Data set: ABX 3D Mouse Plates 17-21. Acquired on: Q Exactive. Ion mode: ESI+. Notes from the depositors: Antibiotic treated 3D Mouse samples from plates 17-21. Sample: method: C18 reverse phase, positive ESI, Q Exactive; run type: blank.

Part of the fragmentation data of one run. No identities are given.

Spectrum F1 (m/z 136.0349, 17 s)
55.9349;14% | 72.9375;13% | 76.9331;21% | 90.9477;11% | 97.0076;10% | 99.0034;15% | 113.0189;47% | 117.9597;16% | 122.0193;100% | 136.0350;30%

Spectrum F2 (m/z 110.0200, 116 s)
67.0547;2% | 69.9342;7% | 70.9422;3% | 72.9375;7% | 77.9991;16% | 81.0703;4% | 87.0041;100% | 88.0044;3% | 90.9481;5% | 96.0094;3%

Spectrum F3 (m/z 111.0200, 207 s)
55.9349;10% | 69.9343;52% | 70.9421;73% | 70.9582;100% | 77.9990;9% | 87.0040;57% | 88.0043;90% | 88.9524;26% | 88.9686;42% | 97.0097;49%

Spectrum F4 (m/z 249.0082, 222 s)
55.9349;83% | 107.0490;30% | 108.0570;58% | 119.0492;100% | 185.9277;12% | 203.9387;56% | 208.9439;67% | 225.9922;64% | 226.9547;81% | 244.0015;45%

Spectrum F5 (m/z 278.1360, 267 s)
70.8927;6% | 195.1487;15% | 239.9434;7% | 255.8806;15% | 278.1356;100%

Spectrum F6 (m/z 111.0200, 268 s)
55.9349;7% | 69.9343;31% | 70.9422;25% | 70.9582;57% | 87.0041;36% | 88.0043;100% | 88.9523;8% | 88.9685;20% | 89.0020;17% | 97.0096;35%

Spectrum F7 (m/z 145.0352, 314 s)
61.9282;3% | 62.9295;13% | 84.9599;6% | 97.0077;7% | 103.9555;7% | 104.0086;3% | 120.9649;8% | 121.9661;66% | 122.0192;100% | 122.9637;4%

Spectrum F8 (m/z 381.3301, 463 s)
80.9751;6% | 101.9661;6% | 129.0477;16% | 145.0430;13% | 223.2230;7% | 239.8341;7% | 251.8013;7% | 269.8638;6% | 381.3303;100%

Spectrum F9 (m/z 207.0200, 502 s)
115.9641;100% | 116.9719;5% | 133.9747;28% | 156.9910;3% | 165.9912;7% | 184.0016;11%

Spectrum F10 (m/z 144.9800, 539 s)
62.9295;21% | 103.9556;12% | 120.9649;4% | 121.9662;100% | 144.9822;3%

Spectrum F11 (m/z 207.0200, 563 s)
113.9637;3% | 115.9641;100% | 116.9725;5% | 133.9746;30% | 156.9906;2% | 165.9911;6% | 184.0019;10%

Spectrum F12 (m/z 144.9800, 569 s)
62.9295;21% | 103.9555;11% | 120.9652;2% | 121.9662;100% | 144.9824;4%

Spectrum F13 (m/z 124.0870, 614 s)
83.0602;3% | 124.0870;100%

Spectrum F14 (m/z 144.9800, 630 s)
62.9295;18% | 103.9556;13% | 121.9661;100% | 144.9825;3%

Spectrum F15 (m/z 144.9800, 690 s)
62.9295;22% | 103.9556;12% | 121.9662;100% | 144.9824;3%

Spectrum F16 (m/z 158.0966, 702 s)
59.0196;4% | 90.9766;31% | 102.0911;5% | 117.9594;20% | 158.0965;100%
